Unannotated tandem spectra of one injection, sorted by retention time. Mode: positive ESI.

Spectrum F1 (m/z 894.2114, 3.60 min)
(348.0872,153), (374.0660,282), (375.0687,51), (390.0426,302), (391.0433,59), (408.0535,999), (409.0569,195), (410.0553,51), (552.0967,608), (553.0985,171), (554.0984,48), (696.1387,138), (697.1399,49), (714.1490,590), (715.1539,197), (716.1510,71), (876.1969,80), (894.2114,445)

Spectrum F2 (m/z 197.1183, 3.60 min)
(130.0689,34), (130.9972,29), (152.0620,60), (153.0693,91), (154.0772,279), (155.0838,802), (156.0868,221), (165.0675,96), (166.0749,98), (167.0838,119), (168.0964,54), (180.0808,204), (181.0898,379), (182.0946,784), (183.0999,131), (194.0971,38), (195.1065,161), (197.1186,999)

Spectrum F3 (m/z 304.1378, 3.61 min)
(99.0638,38), (120.0803,54), (146.0605,100), (181.0855,46), (182.0959,83), (183.1030,152), (184.1071,44), (196.1125,177), (197.1176,999), (198.1214,131), (211.1344,41), (228.1380,59), (229.1423,31), (230.1168,34), (246.1470,55)

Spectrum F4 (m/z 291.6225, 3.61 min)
(98.0526,59), (106.0699,234), (120.0434,52), (148.0738,56), (166.0747,48), (182.0970,190), (183.1000,237), (184.1092,153), (196.1116,331), (197.1181,999), (198.1222,176), (202.1096,51), (210.1294,58), (211.1318,240), (212.1169,52), (214.1212,150), (228.1398,54), (229.1433,79)

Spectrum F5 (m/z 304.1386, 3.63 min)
(120.0816,68), (146.0603,61), (155.0860,35), (182.0951,107), (183.1019,114), (196.1120,365), (197.1180,999), (198.1204,130), (210.1256,66), (211.1344,141), (212.1391,40), (228.1372,40), (230.1177,32), (246.1492,63)

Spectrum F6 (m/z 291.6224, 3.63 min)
(98.0546,93), (106.0703,281), (148.0400,56), (172.0425,37), (182.0937,42), (183.1010,79), (196.1114,357), (197.1179,999), (198.1222,202), (210.1268,103), (211.1336,314), (212.1136,46), (212.1385,81), (213.1097,50), (214.1231,160), (215.1266,41), (228.1362,41), (229.1437,59)

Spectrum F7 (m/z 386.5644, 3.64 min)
(98.9780,359), (110.0650,369), (112.1092,369), (134.9970,496), (136.0753,361), (153.0054,392), (158.9980,271), (172.0778,295), (182.0962,260), (183.0986,999), (197.1261,683), (200.0710,281), (221.0355,706), (239.0416,735), (257.0531,340), (275.1598,269), (335.0612,359), (349.0913,298)

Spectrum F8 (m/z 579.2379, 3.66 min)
(182.0953,155), (183.1020,654), (184.1055,91), (196.1127,39), (197.1181,69), (210.1275,289), (211.1336,999), (212.1359,184)

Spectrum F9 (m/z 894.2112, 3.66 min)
(348.0878,35), (374.0660,69), (390.0435,447), (391.0468,106), (392.0504,37), (408.0544,93), (409.0588,34), (534.0856,80), (552.0952,999), (553.0996,244), (554.0995,76), (570.1032,36), (696.1386,53), (714.1470,791), (715.1517,266), (716.1487,99), (876.1965,96), (894.2112,608)

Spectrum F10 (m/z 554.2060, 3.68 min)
(182.0960,270), (183.1023,999), (184.1055,145), (410.2337,51)

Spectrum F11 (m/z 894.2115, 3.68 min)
(374.0707,124), (390.0440,570), (391.0471,129), (408.0548,60), (534.0869,82), (535.0859,51), (552.0956,999), (553.0982,246), (554.0947,103), (570.1219,63), (696.1243,44), (714.1495,777), (715.1497,251), (716.1541,71), (732.1516,42), (876.2034,135), (877.1977,61), (894.2092,574)

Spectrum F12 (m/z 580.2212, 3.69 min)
(183.1035,53), (196.1125,54), (197.1185,43), (210.1273,231), (211.1339,999), (212.1377,135)

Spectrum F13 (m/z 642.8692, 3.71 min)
(136.0758,607), (181.0961,344), (183.1491,230), (184.1096,280), (187.1432,317), (195.0758,619), (211.1413,311), (212.1027,848), (254.1132,254), (255.1447,430), (272.1718,265), (279.0964,240), (294.1807,455), (295.1403,999), (296.1301,349), (312.1944,479), (408.2242,280), (486.3054,294)

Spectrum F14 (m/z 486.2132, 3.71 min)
(182.0960,363), (183.1023,999), (184.1053,127), (484.2949,42)

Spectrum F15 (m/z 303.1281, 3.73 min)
(120.0822,51), (146.0577,39), (182.0974,155), (183.1017,447), (184.1046,66), (196.1112,235), (197.1183,999), (198.1211,142), (210.1260,79), (211.1349,141)

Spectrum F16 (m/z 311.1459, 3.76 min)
(106.0708,167), (132.0450,41), (145.0517,34), (146.0605,62), (166.0767,43), (183.1049,113), (184.1107,40), (195.1041,73), (196.1104,251), (197.1177,947), (198.1213,154), (210.1271,284), (211.1337,999), (212.1053,40), (212.1375,241), (225.1494,42), (228.1364,59), (230.1167,58)

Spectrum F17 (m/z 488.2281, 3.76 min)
(182.0960,280), (183.1022,999), (184.1062,141)

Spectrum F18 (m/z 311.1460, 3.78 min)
(98.0544,62), (106.0699,182), (119.0730,34), (132.0440,67), (146.0593,71), (167.0783,37), (182.0941,56), (183.1021,83), (195.1027,67), (196.1114,323), (197.1176,917), (198.1202,98), (210.1267,348), (211.1335,999), (212.1379,164), (225.1477,60), (228.1380,63), (230.1172,67)

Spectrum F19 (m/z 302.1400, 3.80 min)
(146.0614,73), (172.0365,48), (180.1034,34), (181.0865,51), (182.0984,61), (183.1026,167), (196.1113,198), (197.1178,999), (198.1211,119), (211.1322,48), (228.1356,31)

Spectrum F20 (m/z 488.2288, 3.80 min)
(110.0702,31), (182.0960,460), (183.1025,999), (184.1037,170), (187.1405,39), (198.0925,38), (199.0952,82), (217.1365,40), (231.1775,31), (375.1191,36), (485.3026,79), (486.3049,31)

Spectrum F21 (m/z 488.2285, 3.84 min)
(182.0962,286), (183.1022,999), (184.1056,122)

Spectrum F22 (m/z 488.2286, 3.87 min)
(182.0960,315), (183.1021,999), (184.1057,121)

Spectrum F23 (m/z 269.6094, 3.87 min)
(119.0730,76), (165.0707,64), (166.0759,185), (167.0836,142), (169.0882,62), (170.0962,43), (181.0875,31), (182.0962,280), (183.1025,999), (184.1095,544), (185.1140,52), (198.0673,119), (199.0736,444), (200.0760,65), (246.1265,56)

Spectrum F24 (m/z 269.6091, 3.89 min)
(104.0506,40), (119.0731,41), (135.0661,39), (142.0742,39), (166.0771,222), (167.0833,159), (169.0907,52), (170.0954,60), (182.0949,250), (183.1026,999), (184.1096,804), (185.1134,160), (198.0655,114), (199.0736,611), (200.0770,78), (216.1028,43), (246.1239,71), (256.1199,38)

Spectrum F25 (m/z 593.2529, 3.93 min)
(182.0964,65), (183.1038,91), (196.1129,261), (197.1179,999), (198.1205,179), (225.1100,38)

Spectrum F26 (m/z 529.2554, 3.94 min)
(182.0964,222), (183.1023,999), (184.1051,127), (195.1023,38), (239.1180,82), (240.1234,302), (241.1272,63)

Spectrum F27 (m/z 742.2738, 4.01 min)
(210.1280,269), (211.1342,999), (212.1372,110)

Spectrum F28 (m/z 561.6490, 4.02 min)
(136.0747,113), (156.0868,74), (182.0928,86), (183.1022,999), (183.1476,60), (184.1070,134), (187.1446,137), (196.1064,64), (197.1230,116), (209.1350,72), (211.1360,112), (215.1414,74), (237.1616,90), (254.1404,91), (255.1603,160), (270.1334,220), (271.1358,100), (559.3692,104)

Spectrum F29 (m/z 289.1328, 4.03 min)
(120.0800,138), (166.0755,49), (181.0866,55), (182.0961,162), (183.1023,999), (184.1057,163), (230.1537,183)

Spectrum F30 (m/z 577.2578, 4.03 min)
(182.0964,155), (183.1021,999), (184.1052,132)

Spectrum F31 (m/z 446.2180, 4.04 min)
(182.0955,377), (183.1018,999), (184.1058,129)

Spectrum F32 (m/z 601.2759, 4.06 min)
(182.0962,354), (183.1015,999), (184.1076,113), (197.1191,159), (312.1451,179), (538.2451,32), (584.2528,54)

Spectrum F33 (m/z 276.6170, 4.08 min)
(119.0732,35), (169.0885,54), (181.0874,34), (182.0960,431), (183.1020,999), (184.1063,149), (196.1110,128), (197.1172,310), (198.1235,70), (272.1415,57)

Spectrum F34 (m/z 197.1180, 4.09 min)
(139.0515,26), (153.0670,93), (154.0761,286), (155.0839,516), (155.1874,27), (156.0875,84), (156.9699,28), (163.0594,29), (165.0701,101), (166.0740,118), (167.0884,63), (180.0777,120), (181.0869,359), (182.0941,552), (183.0970,100), (194.0955,53), (195.1004,209), (197.1171,999)

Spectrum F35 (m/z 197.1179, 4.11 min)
(112.9924,38), (128.0599,69), (153.0744,43), (154.0777,185), (155.0823,663), (156.0892,85), (166.0737,62), (167.0856,65), (168.0845,99), (180.0793,36), (180.0971,40), (181.0883,463), (181.1313,41), (182.0939,619), (183.0972,63), (194.0947,41), (195.1031,163), (197.1163,999)

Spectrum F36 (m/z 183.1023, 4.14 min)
(115.0547,28), (116.0599,44), (139.0533,27), (140.0589,35), (141.0677,44), (142.0741,37), (153.0696,60), (154.0750,75), (156.0895,26), (164.0602,26), (165.0696,217), (166.0754,606), (167.0758,224), (168.0786,101), (169.0640,48), (180.0802,207), (181.0868,588), (183.1017,999)

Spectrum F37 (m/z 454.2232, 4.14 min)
(182.0959,250), (183.1021,999), (184.1056,145)

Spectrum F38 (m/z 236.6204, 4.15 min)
(146.0600,36), (163.0611,33), (165.0698,121), (166.0755,285), (167.0791,90), (168.0787,38), (180.0787,45), (181.0874,90), (182.0957,345), (183.1019,999), (184.1064,173), (198.0671,69), (199.0736,157), (200.0756,30)

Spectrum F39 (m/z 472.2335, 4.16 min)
(182.0960,381), (183.1023,999), (184.1054,170)

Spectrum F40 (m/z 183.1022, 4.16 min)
(116.0580,31), (131.0734,28), (139.0538,34), (140.0600,29), (141.0658,53), (143.0710,31), (154.0775,58), (157.0910,28), (164.0608,44), (165.0689,298), (165.1056,25), (166.0753,604), (167.0753,294), (168.0774,134), (169.0662,37), (180.0806,321), (181.0865,735), (183.1018,999)

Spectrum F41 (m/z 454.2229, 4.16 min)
(182.0967,367), (183.1033,999), (184.1056,123), (351.1815,37)

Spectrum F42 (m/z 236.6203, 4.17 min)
(117.0555,40), (141.0654,37), (146.0643,30), (147.0431,32), (156.0851,33), (163.0634,55), (165.0686,102), (166.0747,384), (167.0788,94), (181.0863,81), (182.0960,557), (183.1019,999), (184.1082,217), (198.0673,94), (199.0716,173), (200.0761,32)

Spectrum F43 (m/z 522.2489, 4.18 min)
(197.1180,18), (198.1211,14), (211.1315,21), (212.1382,17), (232.1113,40), (233.1186,281), (234.1251,389), (235.1305,61), (265.1106,13), (266.1178,44), (351.1846,15), (522.2493,999)

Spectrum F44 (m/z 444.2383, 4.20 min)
(182.0959,266), (183.1021,999), (184.1052,114), (442.2950,60)

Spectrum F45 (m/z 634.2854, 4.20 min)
(182.0959,131), (183.1020,496), (184.1049,45), (195.1034,52), (197.1182,73), (207.1039,68), (208.1137,30), (224.1058,87), (225.1132,264), (226.1138,37), (309.1307,42), (344.1486,202), (345.1554,999), (346.1580,169)

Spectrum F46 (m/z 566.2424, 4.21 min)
(197.1182,35), (210.1273,191), (211.1335,999), (212.1370,162)

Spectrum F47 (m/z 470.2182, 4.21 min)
(182.0960,320), (183.1021,999), (184.1055,105)

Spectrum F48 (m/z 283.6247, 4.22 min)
(119.0727,38), (158.0947,30), (183.1053,56), (196.1119,255), (197.1178,999), (198.1212,137), (210.1274,39), (211.1338,160), (212.1402,81)

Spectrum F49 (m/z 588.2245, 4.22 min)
(210.1275,224), (211.1336,999), (212.1373,159), (462.2639,78), (506.2521,91), (507.2549,32)

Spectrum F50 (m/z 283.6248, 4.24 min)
(119.0730,47), (182.0955,35), (183.1029,37), (196.1116,363), (197.1177,999), (198.1213,146), (210.1271,62), (211.1346,189), (212.1397,74)

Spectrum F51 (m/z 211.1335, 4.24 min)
(133.0262,39), (133.1016,39), (152.0629,41), (155.0845,45), (165.0674,138), (166.0785,116), (167.0812,189), (168.0927,179), (168.1190,39), (169.0753,55), (172.9786,41), (194.0995,156), (195.1032,999), (195.1330,70), (196.1080,290), (197.1146,62), (199.0718,260), (211.1349,942)

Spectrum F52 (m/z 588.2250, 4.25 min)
(183.1016,65), (195.1021,135), (196.1103,139), (197.1182,427), (198.1203,39), (210.1275,229), (211.1334,999), (212.1377,137), (462.2621,59), (463.2660,36), (506.2495,90)

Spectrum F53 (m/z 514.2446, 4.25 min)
(183.1035,38), (196.1126,45), (197.1185,117), (210.1273,362), (211.1335,999), (212.1365,125)

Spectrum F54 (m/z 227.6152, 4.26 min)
(116.0500,51), (144.0446,69), (146.0619,34), (165.0688,71), (166.0758,224), (167.0790,95), (168.0783,39), (172.0395,78), (174.0538,31), (180.0808,38), (181.0869,131), (182.0958,262), (183.1022,999), (184.1060,163), (198.0677,50), (199.0731,146)

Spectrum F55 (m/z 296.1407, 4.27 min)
(120.0804,125), (155.0839,35), (181.0873,46), (182.0952,135), (183.1021,270), (184.1061,43), (196.1116,216), (197.1180,999), (198.1218,164), (230.1538,180), (231.1565,32)

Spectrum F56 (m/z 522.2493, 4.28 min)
(183.1027,28), (211.1329,27), (212.1367,30), (232.1124,50), (233.1189,251), (234.1253,297), (235.1301,40), (266.1139,34), (522.2488,999)

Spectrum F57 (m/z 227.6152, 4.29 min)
(91.0503,55), (92.0557,50), (116.0501,67), (140.0593,36), (144.0459,77), (146.0573,45), (154.0762,43), (165.0705,122), (166.0753,215), (167.0784,85), (168.0861,37), (172.0380,102), (181.0870,68), (182.0967,325), (183.1017,999), (184.1077,164), (198.0655,43), (199.0733,165)

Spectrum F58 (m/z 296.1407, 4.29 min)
(120.0801,108), (181.0864,42), (182.0949,149), (183.1028,278), (184.1077,30), (196.1116,214), (197.1181,999), (198.1209,134), (230.1541,171)

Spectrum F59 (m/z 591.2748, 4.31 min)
(183.1016,222), (196.1094,335), (197.1179,999), (207.1048,147), (210.1277,179), (211.1331,493), (220.1117,469), (221.1157,235), (233.1196,217), (235.1337,165), (237.1152,227), (255.1252,275), (263.1287,192), (281.1386,517), (282.1384,200), (301.1293,258), (508.2314,205), (509.2405,141)

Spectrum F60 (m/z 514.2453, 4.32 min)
(182.0956,36), (183.1033,49), (196.1100,38), (197.1179,140), (210.0912,49), (210.1272,396), (211.0969,124), (211.1332,999), (212.1062,31), (212.1353,186), (395.2582,32)

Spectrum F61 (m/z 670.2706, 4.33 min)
(140.0670,82), (181.0851,104), (182.0968,330), (183.1023,999), (184.1067,104), (225.1042,99), (282.2019,63), (290.1390,77), (333.1103,68), (346.1140,87), (363.1081,143), (364.1166,304), (471.2247,126), (527.2136,78), (622.0280,97), (624.0312,64), (662.1983,62), (668.2955,384)

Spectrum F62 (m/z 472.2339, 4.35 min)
(182.0956,245), (183.1024,999), (184.1050,189)

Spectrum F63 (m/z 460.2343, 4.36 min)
(182.0938,40), (183.1006,123), (196.1104,192), (197.1180,999), (198.1205,141)

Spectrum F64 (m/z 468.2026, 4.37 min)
(182.0963,221), (183.1022,999), (184.1054,121)

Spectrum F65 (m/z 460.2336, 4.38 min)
(182.0950,83), (183.1022,241), (184.1061,35), (196.1120,303), (197.1178,999), (198.1218,146)

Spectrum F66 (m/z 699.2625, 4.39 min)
(182.0978,49), (183.1029,52), (184.1043,37), (192.0988,44), (196.1123,33), (210.1283,274), (211.0989,45), (211.1337,999), (212.1378,94), (234.1258,47), (235.1332,164), (236.1394,35), (263.0583,30)

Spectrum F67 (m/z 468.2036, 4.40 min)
(182.0962,294), (183.1025,999), (184.1054,112)

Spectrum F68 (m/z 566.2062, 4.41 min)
(183.1024,82), (184.0873,30), (195.1010,31), (210.0910,148), (211.0974,999), (212.1008,150), (277.0759,72)

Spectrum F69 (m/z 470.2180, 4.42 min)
(182.0959,200), (183.1023,999), (184.1058,121)

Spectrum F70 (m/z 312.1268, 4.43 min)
(120.0818,73), (122.0585,41), (146.0582,35), (181.0885,47), (182.0945,51), (183.1010,110), (196.1121,230), (197.1181,999), (198.1213,122), (230.1538,76), (278.0692,38)

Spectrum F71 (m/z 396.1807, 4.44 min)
(116.0164,55), (120.0802,47), (183.0992,59), (196.1114,56), (197.1168,80), (198.1183,54), (204.0425,73), (210.1277,112), (211.1329,999), (212.1359,143), (222.0573,54), (230.1543,230), (233.0589,46), (330.2047,64)

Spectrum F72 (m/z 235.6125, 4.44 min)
(92.0560,38), (144.0446,53), (163.0613,33), (165.0696,80), (166.0765,255), (167.0752,78), (170.0979,42), (172.0398,65), (181.0869,76), (182.0946,337), (183.1026,999), (184.1061,174), (199.0752,156), (200.0801,31)

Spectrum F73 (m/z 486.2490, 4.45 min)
(196.1116,266), (197.1181,999), (198.1211,202)

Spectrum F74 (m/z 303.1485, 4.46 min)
(119.0724,68), (158.0946,30), (183.1040,45), (196.1114,260), (197.1179,999), (198.1218,155), (210.1273,122), (211.1337,561), (212.1391,146), (230.1534,52), (286.1605,33)

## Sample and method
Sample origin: Mus musculus
Instrument: impact
Method: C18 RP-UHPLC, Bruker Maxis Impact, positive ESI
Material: caecum tissue
Health: healthy
Extract: methanol-water (1:1)
Project: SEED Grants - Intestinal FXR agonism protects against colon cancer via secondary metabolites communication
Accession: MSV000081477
